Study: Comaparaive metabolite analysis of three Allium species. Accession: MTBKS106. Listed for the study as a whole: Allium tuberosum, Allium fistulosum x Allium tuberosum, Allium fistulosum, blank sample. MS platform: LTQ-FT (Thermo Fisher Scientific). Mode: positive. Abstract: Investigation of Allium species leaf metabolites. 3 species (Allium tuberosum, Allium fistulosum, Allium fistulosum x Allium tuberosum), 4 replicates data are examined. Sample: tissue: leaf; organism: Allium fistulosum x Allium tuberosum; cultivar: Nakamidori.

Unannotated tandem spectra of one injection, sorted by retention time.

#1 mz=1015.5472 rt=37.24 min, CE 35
(460.1552,418)|(502.4903,379)|(560.2537,205)|(574.5637,237)|(621.4841,292)|(652.2469,214)|(664.6018,591)|(666.4744,242)|(693.0229,430)|(788.3203,229)|(789.3385,357)|(852.4879,360)|(882.6721,824)|(923.8549,303)|(925.9784,213)|(928.1187,253)|(944.6326,509)|(952.5236,999)|(976.6494,527)|(997.2061,400)|(1000.3662,262)|(1001.0128,483)

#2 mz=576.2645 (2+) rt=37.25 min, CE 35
(286.1046,270)|(353.0426,281)|(354.2901,275)|(365.1888,355)|(441.9578,999)|(485.1193,245)|(489.8223,293)|(494.0902,369)|(501.0745,241)|(502.1088,234)|(514.8666,318)|(515.7065,235)|(530.3772,344)|(542.8654,235)|(546.9826,267)|(555.9689,476)|(557.2257,678)|(557.9711,695)|(558.6478,357)|(559.8380,393)|(561.0247,498)|(564.3468,473)

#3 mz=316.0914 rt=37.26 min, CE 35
(119.0662,88)|(148.1181,78)|(242.2287,159)|(249.0749,96)|(255.2748,105)|(261.0269,362)|(273.1560,164)|(274.3330,56)|(275.1862,85)|(279.1504,89)|(280.2174,300)|(284.3463,75)|(286.2176,172)|(288.0121,59)|(293.2205,46)|(294.0989,89)|(294.8784,100)|(295.8410,65)|(297.2653,46)|(298.2520,999)|(300.2720,104)|(307.1618,120)

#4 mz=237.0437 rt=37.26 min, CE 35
(86.0833,999)|(87.0925,586)|(151.1103,25)|(166.0671,303)|(167.1949,37)|(221.1828,13)

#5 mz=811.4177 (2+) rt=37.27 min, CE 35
(665.8052,75)|(666.4456,95)|(680.0616,491)|(681.0522,111)|(722.3641,65)|(723.1927,84)|(728.1647,35)|(736.5748,999)|(737.4949,240)|(788.1287,141)|(789.2111,32)|(792.8594,30)|(793.5661,47)|(801.7166,61)|(994.4505,38)|(1065.4888,65)|(1066.4915,42)|(1164.4995,165)|(1165.5085,93)|(1166.4840,33)|(1221.6594,81)|(1222.6517,45)

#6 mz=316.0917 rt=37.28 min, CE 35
(132.9580,75)|(177.1112,81)|(219.0487,76)|(221.9448,77)|(224.1403,116)|(227.9249,62)|(241.1634,84)|(242.1626,185)|(261.0233,363)|(269.9241,150)|(273.1023,241)|(275.1239,190)|(280.3008,677)|(286.1117,71)|(287.2094,164)|(288.1451,162)|(289.1990,62)|(289.8696,86)|(298.2810,999)|(299.2511,84)|(301.2244,88)|(313.3624,86)

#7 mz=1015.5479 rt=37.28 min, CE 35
(384.0287,452)|(398.7334,199)|(430.4487,188)|(454.8195,232)|(533.4295,165)|(682.8122,318)|(732.0408,153)|(788.6610,186)|(789.8186,474)|(823.8619,419)|(838.2404,379)|(852.6920,273)|(879.6122,205)|(884.8567,245)|(925.6547,262)|(926.4148,999)|(943.6687,194)|(948.8846,372)|(964.3024,551)|(972.4261,316)|(981.3342,632)|(983.4044,234)

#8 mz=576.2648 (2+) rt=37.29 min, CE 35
(195.1329,260)|(286.1771,475)|(340.2183,231)|(369.1609,373)|(441.7614,999)|(447.1105,330)|(480.7290,452)|(483.5610,180)|(484.1838,191)|(501.8914,237)|(515.7069,249)|(532.4437,242)|(553.1737,362)|(554.3261,202)|(557.2382,410)|(558.1840,654)|(559.3762,222)|(560.1255,383)|(561.1678,430)|(564.3105,752)|(565.1699,296)|(566.8783,291)

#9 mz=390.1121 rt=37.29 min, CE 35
(164.1499,173)|(165.0657,100)|(265.8850,107)|(273.7551,46)|(284.1636,75)|(307.9271,999)|(318.0465,117)|(321.9668,130)|(330.9694,100)|(342.3010,77)|(343.9918,52)|(345.7951,97)|(349.0429,155)|(352.3243,93)|(358.4067,73)|(361.3115,59)|(364.0948,134)|(371.4354,307)|(372.4026,460)|(373.7520,78)|(374.9065,177)|(375.9096,163)

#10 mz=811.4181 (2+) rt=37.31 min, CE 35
(666.0362,137)|(666.9694,33)|(680.0476,500)|(680.9966,103)|(722.6237,166)|(723.5649,33)|(727.8029,58)|(736.5717,999)|(737.4591,209)|(788.1006,193)|(789.0836,29)|(792.7361,35)|(793.5540,85)|(801.7947,76)|(994.4785,31)|(1065.4889,71)|(1066.4753,48)|(1164.5092,167)|(1165.5641,98)|(1166.4926,44)|(1221.5906,75)|(1222.5496,47)

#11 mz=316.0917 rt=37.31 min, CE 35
(178.0459,41)|(188.0075,24)|(203.2318,26)|(217.1880,60)|(223.0163,40)|(238.2108,47)|(248.0881,30)|(255.2781,41)|(260.1599,51)|(261.0637,212)|(267.7520,34)|(270.3105,43)|(271.1942,127)|(273.2540,78)|(275.0605,105)|(279.0220,37)|(284.2250,26)|(288.0347,36)|(292.6826,27)|(298.2569,999)|(306.8311,60)|(307.8822,76)

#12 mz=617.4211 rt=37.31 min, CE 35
(197.2280,32)|(203.2227,23)|(207.1240,33)|(209.2234,25)|(221.0770,135)|(223.1890,19)|(225.2583,43)|(233.2300,41)|(251.2766,20)|(273.2445,17)|(299.2589,26)|(321.2330,18)|(359.2786,19)|(364.2554,32)|(459.2611,23)|(507.3913,37)|(511.3228,49)|(525.3332,999)|(559.3578,27)|(563.4234,40)|(581.4183,61)|(599.3720,240)

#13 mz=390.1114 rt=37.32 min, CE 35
(217.0555,56)|(263.1094,60)|(264.9716,74)|(279.0466,80)|(281.1865,65)|(308.0166,999)|(314.1293,56)|(318.1617,59)|(322.0601,268)|(327.3619,96)|(334.9119,68)|(338.8699,95)|(343.6888,255)|(344.3157,69)|(353.9134,68)|(368.2035,65)|(371.3363,241)|(372.3149,559)|(374.4286,103)|(375.2442,131)|(376.1154,85)|(382.8715,138)

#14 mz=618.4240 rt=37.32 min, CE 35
(181.2097,24)|(197.2299,43)|(203.1880,32)|(207.1581,41)|(209.2481,39)|(221.2006,167)|(225.1622,57)|(247.1981,39)|(299.2755,43)|(359.3271,30)|(364.3599,45)|(365.3849,34)|(391.4476,36)|(431.3878,40)|(472.3563,28)|(511.3626,35)|(525.3557,999)|(526.4556,438)|(581.3917,106)|(582.4726,41)|(599.4141,370)|(600.3738,180)

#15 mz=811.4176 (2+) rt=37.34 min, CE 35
(665.7819,63)|(666.5602,69)|(680.0750,450)|(681.1591,98)|(722.3648,83)|(723.0767,77)|(727.7241,46)|(736.5468,999)|(737.5101,173)|(788.0971,140)|(789.0958,30)|(792.9350,49)|(793.6817,62)|(801.6850,59)|(994.5044,28)|(1065.4827,77)|(1066.5203,47)|(1164.5394,182)|(1165.5443,103)|(1166.5231,40)|(1221.5056,59)|(1222.5222,47)

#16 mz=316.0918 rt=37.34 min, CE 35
(131.9528,52)|(242.2711,228)|(258.7516,62)|(260.9086,255)|(262.2919,56)|(269.9711,82)|(270.9716,41)|(273.1493,157)|(274.3345,69)|(275.1218,196)|(278.9193,162)|(280.2118,542)|(283.1414,53)|(288.1731,99)|(289.1949,42)|(293.0060,142)|(297.2559,220)|(298.2375,999)|(298.9468,50)|(301.1432,86)|(303.2723,42)|(306.9210,94)

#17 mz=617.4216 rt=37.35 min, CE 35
(197.1959,24)|(203.2116,23)|(221.1176,120)|(225.1749,48)|(233.2000,35)|(235.0881,22)|(247.2062,20)|(261.3134,14)|(299.1971,18)|(364.3834,39)|(377.3396,22)|(390.8247,15)|(391.4822,28)|(441.2442,17)|(459.2695,24)|(507.5013,31)|(511.4238,28)|(525.3519,999)|(538.3418,14)|(563.3697,22)|(581.3986,77)|(599.3917,253)

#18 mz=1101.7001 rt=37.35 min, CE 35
(339.0233,74)|(485.3386,252)|(486.2789,186)|(487.3094,60)|(504.2149,33)|(514.1465,34)|(607.2562,96)|(608.2064,54)|(632.3975,34)|(647.3523,303)|(648.3911,214)|(665.2285,999)|(666.2511,699)|(834.3774,41)|(892.1919,95)|(893.3450,95)|(971.4471,34)|(989.7059,40)|(1043.5031,121)|(1044.5437,189)|(1083.5049,163)|(1084.6721,315)

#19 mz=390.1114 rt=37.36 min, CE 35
(137.1572,74)|(165.1497,95)|(219.0813,75)|(283.7571,65)|(296.9739,124)|(307.1686,76)|(308.0560,999)|(317.8504,133)|(319.2752,75)|(321.9729,115)|(330.8864,73)|(334.9086,111)|(346.7119,114)|(347.6859,158)|(349.0507,178)|(350.1795,71)|(355.2489,66)|(358.7241,72)|(371.2862,600)|(372.3257,514)|(373.1081,74)|(375.1797,208)

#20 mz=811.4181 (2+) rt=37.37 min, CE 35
(665.8286,112)|(666.5098,116)|(680.0783,780)|(681.1014,176)|(722.6497,251)|(727.7797,78)|(736.3054,861)|(737.0018,999)|(738.0412,58)|(787.8124,196)|(788.5629,194)|(793.2813,102)|(794.1486,59)|(801.9945,89)|(994.4167,55)|(1065.5076,134)|(1066.4822,61)|(1164.5579,265)|(1165.5652,165)|(1166.6123,49)|(1221.5623,90)|(1222.6234,62)

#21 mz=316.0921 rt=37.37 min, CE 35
(169.0798,136)|(185.0965,107)|(186.1718,111)|(203.2211,111)|(206.2275,200)|(221.0797,107)|(238.2834,99)|(244.2581,359)|(250.1699,609)|(251.9295,198)|(261.0340,878)|(273.0439,689)|(274.9135,451)|(275.8468,155)|(279.1110,329)|(283.2385,182)|(285.3085,96)|(288.3254,160)|(297.2510,626)|(298.3250,999)|(299.1326,131)|(308.1886,223)

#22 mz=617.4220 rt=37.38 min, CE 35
(181.1684,22)|(197.2150,24)|(207.2604,25)|(209.1833,33)|(221.1215,139)|(223.2267,36)|(225.1973,31)|(233.1557,41)|(285.2547,20)|(287.2045,21)|(299.2354,24)|(364.1417,28)|(373.3051,22)|(391.3726,30)|(459.4333,31)|(485.0490,21)|(507.4025,32)|(511.2259,33)|(525.3097,999)|(559.3139,23)|(581.5258,53)|(599.3340,263)

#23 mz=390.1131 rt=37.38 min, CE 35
(307.9357,999)|(321.2341,83)|(322.1915,110)|(334.6761,165)|(335.6681,73)|(343.2213,73)|(345.2781,69)|(348.3208,116)|(349.1450,162)|(351.6643,68)|(353.2937,155)|(361.3061,109)|(362.2780,169)|(364.1807,80)|(367.0586,95)|(371.3096,343)|(372.3589,420)|(373.4492,117)|(375.1275,165)|(376.0441,120)|(381.1420,121)|(382.0866,82)

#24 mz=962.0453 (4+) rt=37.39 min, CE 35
(359.9911,72)|(473.0541,140)|(572.1753,163)|(817.3437,116)|(834.2880,69)|(836.1068,70)|(846.3926,240)|(879.3577,469)|(917.1458,305)|(1004.0162,214)|(1037.4771,188)|(1085.8434,115)|(1091.8954,999)|(1093.3252,96)|(1118.6731,98)|(1124.3344,68)|(1124.9585,693)|(1162.4897,125)|(1186.3523,77)|(1209.2275,163)|(1308.3488,86)|(1318.4923,77)

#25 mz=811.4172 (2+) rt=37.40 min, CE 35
(308.2192,28)|(665.7729,64)|(666.5452,70)|(680.0709,508)|(681.0434,103)|(722.3887,80)|(723.0228,56)|(727.7331,31)|(736.5711,999)|(737.4269,141)|(788.0773,180)|(789.0759,52)|(793.5574,99)|(801.6528,58)|(994.4338,45)|(1065.5377,60)|(1066.5469,46)|(1164.4855,151)|(1165.5255,80)|(1166.5389,31)|(1221.5223,56)|(1222.5493,48)

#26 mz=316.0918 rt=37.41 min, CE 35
(123.8367,31)|(160.1199,65)|(160.8825,39)|(175.1386,60)|(175.8812,24)|(190.0672,114)|(238.2070,36)|(261.0780,492)|(270.2455,136)|(273.9987,28)|(275.0969,285)|(276.2433,46)|(278.9943,48)|(279.8517,68)|(288.2544,125)|(292.8110,97)|(298.3308,999)|(300.8651,96)|(302.3696,46)|(306.3571,69)|(307.8576,69)|(309.0232,34)

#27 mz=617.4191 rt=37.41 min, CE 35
(203.0729,21)|(207.1450,26)|(209.1734,34)|(221.1617,99)|(223.1482,22)|(225.1461,40)|(233.1898,29)|(247.2189,20)|(261.2805,21)|(364.2548,64)|(377.3013,33)|(387.3630,23)|(391.4188,29)|(459.4135,27)|(507.5367,29)|(511.4042,38)|(525.3168,999)|(543.2543,21)|(559.3786,27)|(572.9949,25)|(581.4739,54)|(599.3808,289)

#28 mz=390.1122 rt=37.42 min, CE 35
(164.1619,85)|(165.1571,55)|(243.2178,61)|(279.9705,57)|(286.9272,64)|(302.9890,112)|(307.9893,999)|(319.8733,57)|(322.0093,239)|(325.9276,66)|(330.0844,90)|(344.2606,182)|(345.1206,56)|(348.2517,110)|(349.1893,56)|(358.0080,162)|(360.3815,68)|(362.0165,67)|(363.0183,55)|(371.2383,338)|(372.2649,293)|(380.8932,121)

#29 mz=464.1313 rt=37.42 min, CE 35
(135.1757,188)|(150.8965,205)|(195.1216,603)|(195.9326,177)|(209.1976,294)|(216.7752,171)|(266.0502,191)|(279.8296,240)|(309.1161,348)|(355.3467,192)|(379.0658,273)|(392.7090,317)|(399.1455,256)|(422.9495,940)|(428.4362,188)|(432.3495,290)|(435.4432,331)|(441.3030,177)|(445.5146,999)|(446.3728,976)|(448.8205,279)|(454.7672,967)

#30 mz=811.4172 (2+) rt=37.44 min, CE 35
(308.2420,32)|(666.0228,117)|(679.8133,264)|(680.4951,275)|(722.6031,116)|(723.5415,30)|(727.8439,34)|(736.5449,999)|(737.5273,182)|(787.8720,103)|(788.5417,110)|(793.2664,73)|(794.1683,36)|(801.7076,70)|(994.5036,48)|(1065.5519,58)|(1066.5438,34)|(1164.5944,174)|(1165.5326,98)|(1166.6140,37)|(1221.5963,73)|(1222.6301,56)

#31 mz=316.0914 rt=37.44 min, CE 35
(133.1364,181)|(177.0641,154)|(179.1782,92)|(198.2456,121)|(201.9995,112)|(212.2341,408)|(242.2869,207)|(260.0562,114)|(261.0488,672)|(262.0442,113)|(269.3092,131)|(270.1615,391)|(272.9371,907)|(280.1311,512)|(287.2917,299)|(288.1140,333)|(292.8774,118)|(295.8597,148)|(297.2652,629)|(298.3559,999)|(301.1457,133)|(306.7943,162)

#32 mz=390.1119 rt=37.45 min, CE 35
(151.8597,68)|(164.0482,218)|(164.9103,73)|(253.1377,132)|(297.8881,73)|(302.0609,181)|(303.2548,113)|(303.9724,67)|(308.1004,999)|(321.9848,254)|(330.3512,76)|(332.1539,146)|(333.0420,95)|(335.0707,73)|(343.1775,74)|(344.2354,129)|(345.9242,215)|(358.9789,70)|(371.6873,507)|(375.0361,307)|(376.0509,135)|(381.0088,312)

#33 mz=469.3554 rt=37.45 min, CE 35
(331.1746,168)|(341.3762,146)|(353.0594,162)|(355.1268,214)|(356.3179,188)|(408.7566,169)|(411.0707,111)|(420.7847,96)|(423.2997,298)|(425.0584,895)|(426.0471,709)|(427.3181,115)|(428.1689,284)|(435.4767,112)|(437.0413,125)|(451.2587,453)|(452.8452,999)|(453.8490,464)|(454.9650,148)|(459.7779,137)|(463.4221,116)|(466.7431,98)

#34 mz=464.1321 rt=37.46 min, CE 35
(193.0538,159)|(209.0863,211)|(343.3685,137)|(353.2974,187)|(371.2939,152)|(371.9947,124)|(383.1887,128)|(388.8075,113)|(399.7499,155)|(407.7289,123)|(408.8575,160)|(418.6584,108)|(419.9463,169)|(422.9183,999)|(428.2260,108)|(435.7110,125)|(439.9853,113)|(440.6715,116)|(445.2029,446)|(446.1418,558)|(448.8886,110)|(454.5340,356)

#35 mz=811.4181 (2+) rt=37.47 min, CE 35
(665.8267,66)|(666.4964,85)|(679.8471,287)|(680.5896,300)|(722.6545,142)|(727.7507,58)|(736.5715,999)|(737.4172,140)|(738.0285,29)|(788.1235,187)|(789.0187,59)|(793.0434,90)|(794.0859,45)|(801.7281,54)|(994.4488,44)|(1065.4436,70)|(1066.5286,49)|(1164.5309,170)|(1165.5847,128)|(1166.6807,35)|(1221.6147,60)|(1222.5886,35)

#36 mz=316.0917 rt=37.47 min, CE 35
(91.0823,62)|(177.1108,54)|(187.0871,114)|(217.0328,214)|(221.8005,53)|(249.8798,89)|(250.8640,119)|(252.1302,96)|(254.9651,51)|(258.1214,63)|(259.2427,52)|(261.0219,712)|(270.0630,66)|(273.1117,264)|(275.0496,74)|(280.2269,262)|(288.0588,114)|(292.8766,59)|(295.8603,134)|(298.3582,999)|(306.8765,285)|(308.8424,166)

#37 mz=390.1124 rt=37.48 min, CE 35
(164.9295,82)|(238.8752,87)|(282.1516,74)|(295.2343,80)|(303.2211,177)|(307.9560,999)|(312.8878,87)|(322.1013,224)|(330.2567,66)|(334.1108,90)|(334.7186,69)|(344.2640,82)|(348.1749,66)|(349.0680,72)|(361.0422,155)|(362.3134,177)|(371.2777,285)|(372.3199,766)|(374.9280,273)|(375.9634,144)|(380.7746,240)|(382.4118,73)

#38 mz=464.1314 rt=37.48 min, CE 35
(149.1265,212)|(177.1344,125)|(195.1301,260)|(209.0699,146)|(268.2718,200)|(346.0260,102)|(355.9729,179)|(364.4409,101)|(371.7334,269)|(397.3589,136)|(415.0880,172)|(419.9977,214)|(422.8995,987)|(423.6722,214)|(430.0543,95)|(432.3834,105)|(440.3395,341)|(445.3785,999)|(446.2535,860)|(448.4368,226)|(449.0535,210)|(454.5488,123)

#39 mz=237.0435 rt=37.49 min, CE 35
(151.1749,90)|(162.9995,10)|(166.0784,999)|(167.1715,98)|(180.1603,11)|(221.0835,37)

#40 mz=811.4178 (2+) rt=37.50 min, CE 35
(308.3070,26)|(666.0769,99)|(667.0453,29)|(680.0717,444)|(680.9300,101)|(722.6467,102)|(727.6779,42)|(736.5274,999)|(737.5027,148)|(788.1115,186)|(788.9388,41)|(792.7017,40)|(793.7023,69)|(801.5551,29)|(994.5137,24)|(1065.5032,81)|(1066.5223,38)|(1164.5146,146)|(1165.5212,91)|(1166.6309,35)|(1221.5325,65)|(1222.5302,47)

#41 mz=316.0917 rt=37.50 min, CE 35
(94.9932,56)|(162.0412,82)|(206.1190,53)|(210.1995,61)|(218.1104,60)|(223.2000,65)|(227.9075,55)|(250.1541,103)|(259.0828,65)|(260.8472,316)|(268.1548,58)|(274.9745,59)|(278.9259,94)|(280.2137,339)|(285.9456,94)|(287.2237,194)|(288.0863,67)|(293.7517,61)|(297.2306,82)|(298.2827,999)|(304.3802,60)|(306.6677,66)

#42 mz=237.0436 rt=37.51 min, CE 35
(86.1202,999)|(87.0910,614)|(151.1759,31)|(166.0741,329)|(167.1508,28)|(221.1944,16)

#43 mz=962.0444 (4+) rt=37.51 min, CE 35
(359.9655,78)|(473.0810,164)|(572.1578,147)|(817.2683,139)|(835.9993,66)|(846.4550,167)|(879.3714,570)|(917.1088,295)|(1003.3469,65)|(1003.9680,205)|(1037.4067,211)|(1085.9089,147)|(1091.8522,999)|(1096.0844,167)|(1118.1102,91)|(1118.8890,109)|(1124.8870,828)|(1162.5149,162)|(1209.2550,174)|(1210.1613,65)|(1268.8718,72)|(1308.3760,102)

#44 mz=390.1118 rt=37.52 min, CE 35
(165.1226,140)|(268.0436,94)|(291.9825,103)|(308.0288,999)|(321.7666,270)|(333.7871,362)|(343.2848,160)|(344.1997,265)|(346.1486,132)|(347.0555,90)|(348.9842,187)|(353.1553,92)|(354.2152,174)|(357.1672,182)|(358.6591,117)|(361.8255,134)|(362.9972,101)|(370.1678,122)|(374.0391,145)|(374.8639,261)|(380.8332,314)|(381.7741,153)

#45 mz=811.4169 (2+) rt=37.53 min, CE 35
(308.2206,29)|(666.0336,110)|(667.0336,41)|(680.0853,481)|(680.8680,63)|(722.5759,134)|(723.6071,32)|(728.1567,34)|(736.5930,999)|(737.4824,196)|(788.1279,150)|(789.0421,46)|(793.3275,40)|(794.1348,36)|(801.9084,67)|(994.5303,46)|(1065.4731,70)|(1066.5071,30)|(1164.5823,153)|(1165.5402,79)|(1221.5278,59)|(1222.5502,40)

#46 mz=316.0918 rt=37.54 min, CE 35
(154.1148,41)|(211.1762,61)|(222.0229,32)|(227.2818,77)|(242.3066,162)|(246.1535,41)|(260.8807,246)|(271.2879,45)|(273.0159,211)|(274.1158,87)|(275.2542,77)|(279.0301,67)|(280.3367,319)|(283.2491,93)|(288.1805,93)|(288.8831,80)|(292.7330,87)|(293.6927,42)|(297.3298,132)|(298.2657,999)|(299.2766,35)|(300.2840,33)

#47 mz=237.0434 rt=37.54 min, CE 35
(86.1008,999)|(151.1518,28)|(166.1715,349)|(167.1655,37)|(221.1164,14)

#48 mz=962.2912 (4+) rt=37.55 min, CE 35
(360.1308,89)|(473.1901,121)|(572.0971,121)|(817.5344,106)|(836.1402,75)|(846.3806,233)|(879.4277,618)|(917.0383,255)|(1003.7841,213)|(1037.4377,209)|(1085.8944,135)|(1091.8682,999)|(1092.9929,98)|(1096.3087,93)|(1118.4896,175)|(1119.2319,58)|(1124.9575,664)|(1162.4990,144)|(1186.3203,66)|(1209.3113,139)|(1210.2162,70)|(1269.1746,92)

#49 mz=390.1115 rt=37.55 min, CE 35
(165.1098,128)|(246.1258,78)|(308.0392,999)|(319.0822,94)|(321.9464,250)|(326.1401,124)|(332.0251,102)|(333.9655,169)|(335.0618,118)|(336.3637,108)|(344.0098,456)|(346.3852,228)|(348.9698,166)|(357.8960,80)|(359.1426,117)|(363.6796,181)|(371.2701,312)|(372.4430,412)|(374.8334,290)|(376.0806,84)|(381.1669,142)|(382.0086,195)

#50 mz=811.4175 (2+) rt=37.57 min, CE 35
(665.7696,58)|(666.5594,81)|(680.0563,508)|(680.9860,90)|(722.3625,79)|(723.1349,83)|(727.6481,51)|(728.6652,29)|(736.5905,999)|(737.4166,185)|(738.0783,54)|(788.1441,206)|(793.5662,54)|(801.6357,59)|(994.4135,56)|(1065.4634,85)|(1066.5226,39)|(1164.5474,139)|(1165.5693,98)|(1166.6151,37)|(1221.5087,69)|(1222.5791,60)

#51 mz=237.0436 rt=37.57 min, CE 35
(86.0862,999)|(87.0929,592)|(88.0860,13)|(151.0967,28)|(166.0688,295)|(167.0712,30)

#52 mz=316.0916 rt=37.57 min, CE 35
(145.1522,73)|(174.0128,108)|(177.0432,143)|(199.9054,206)|(222.8510,87)|(232.1993,85)|(233.2584,150)|(242.0882,358)|(243.1025,76)|(245.1856,216)|(252.2135,79)|(257.3134,142)|(261.0396,665)|(272.0375,78)|(273.0605,383)|(274.8393,573)|(288.0190,119)|(296.9821,157)|(297.8745,999)|(301.2908,134)|(307.9189,140)|(308.6994,123)

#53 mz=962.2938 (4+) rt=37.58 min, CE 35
(360.0532,103)|(473.1210,145)|(572.1041,162)|(817.2874,152)|(836.1321,94)|(846.3724,250)|(879.4230,565)|(917.1297,366)|(1003.8168,310)|(1037.4836,214)|(1038.4333,55)|(1085.8929,79)|(1091.8815,999)|(1096.0967,170)|(1118.0791,56)|(1118.7786,144)|(1124.8979,737)|(1126.1194,53)|(1162.5031,131)|(1209.3218,144)|(1308.2125,82)|(1318.6039,54)

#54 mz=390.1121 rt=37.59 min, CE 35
(165.1039,190)|(298.0040,77)|(299.8400,63)|(308.0813,999)|(312.6961,103)|(314.0712,111)|(319.0496,112)|(322.0403,220)|(333.9620,198)|(335.0036,72)|(343.3405,136)|(344.3446,359)|(347.3527,86)|(349.2253,65)|(358.2512,148)|(361.9075,88)|(363.0226,76)|(364.8858,73)|(371.2863,325)|(372.1012,391)|(375.2662,86)|(376.0169,171)

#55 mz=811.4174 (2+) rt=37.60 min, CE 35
(308.2054,50)|(665.7848,119)|(666.5313,145)|(680.0819,941)|(681.0762,129)|(722.6799,215)|(723.7221,53)|(727.7719,102)|(736.3170,973)|(737.0554,999)|(787.8424,209)|(788.6301,198)|(792.7892,90)|(793.6060,110)|(801.8064,119)|(994.4318,48)|(1065.5365,136)|(1066.5038,57)|(1164.6089,337)|(1165.6387,166)|(1221.5361,112)|(1222.5046,85)

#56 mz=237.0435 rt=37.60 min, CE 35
(86.0951,999)|(151.1145,29)|(166.1377,265)|(167.1644,40)|(221.0651,11)

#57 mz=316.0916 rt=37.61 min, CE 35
(150.8750,168)|(152.1335,99)|(204.1691,81)|(208.9976,181)|(214.0666,93)|(231.9853,83)|(236.9988,84)|(255.2805,188)|(257.2169,80)|(260.2957,203)|(261.0727,757)|(268.3377,318)|(272.9606,385)|(274.2646,206)|(279.2844,88)|(280.2773,540)|(283.2942,261)|(287.1408,145)|(288.1898,164)|(298.3727,999)|(306.7475,420)|(307.9280,165)

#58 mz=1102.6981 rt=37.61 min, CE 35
(339.2310,61)|(485.3657,145)|(486.3249,149)|(487.3206,29)|(504.4185,44)|(598.4402,41)|(607.2546,73)|(608.3181,43)|(647.3574,226)|(648.4067,228)|(665.2300,999)|(666.3456,725)|(874.7273,39)|(891.4517,46)|(892.3615,80)|(893.2720,47)|(971.4962,46)|(989.4785,33)|(1043.4209,82)|(1044.5132,199)|(1083.5713,125)|(1084.6614,324)

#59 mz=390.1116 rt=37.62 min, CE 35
(164.0721,341)|(165.0258,521)|(166.1467,175)|(198.1533,138)|(262.2438,209)|(296.7141,141)|(307.8914,999)|(320.1995,140)|(322.0856,154)|(328.1986,222)|(332.0448,365)|(333.9015,155)|(343.2845,146)|(344.1742,357)|(346.0839,207)|(347.0980,239)|(348.3925,278)|(358.4142,292)|(365.7883,172)|(371.2740,369)|(372.2888,828)|(380.6998,234)

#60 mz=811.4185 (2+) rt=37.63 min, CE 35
(666.0917,139)|(680.0609,469)|(680.9821,74)|(722.6527,107)|(723.5624,35)|(727.4396,28)|(736.5757,999)|(737.4865,214)|(788.1432,188)|(789.0992,43)|(793.2182,76)|(794.1210,37)|(801.3904,25)|(802.0583,37)|(994.4874,31)|(1065.4779,62)|(1066.4946,38)|(1164.5516,142)|(1165.5520,100)|(1166.5925,35)|(1221.5748,65)|(1222.5383,33)

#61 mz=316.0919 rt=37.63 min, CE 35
(172.1844,58)|(212.2719,134)|(219.0652,108)|(231.9189,84)|(239.0036,64)|(241.7422,213)|(250.2206,122)|(250.8332,56)|(260.7678,542)|(273.1043,418)|(275.0203,166)|(278.9673,259)|(280.2832,877)|(287.3030,49)|(288.1598,230)|(293.0838,73)|(295.8034,67)|(297.1690,347)|(298.2173,999)|(298.9851,80)|(307.1986,126)|(312.8851,68)

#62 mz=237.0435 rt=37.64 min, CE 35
(86.1193,999)|(87.1102,594)|(151.1251,30)|(166.0830,354)|(167.1243,34)|(221.1047,14)

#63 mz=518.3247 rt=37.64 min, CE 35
(184.0563,324)|(294.9742,12)|(500.2733,999)|(501.9552,52)|(502.9282,72)|(504.0262,11)
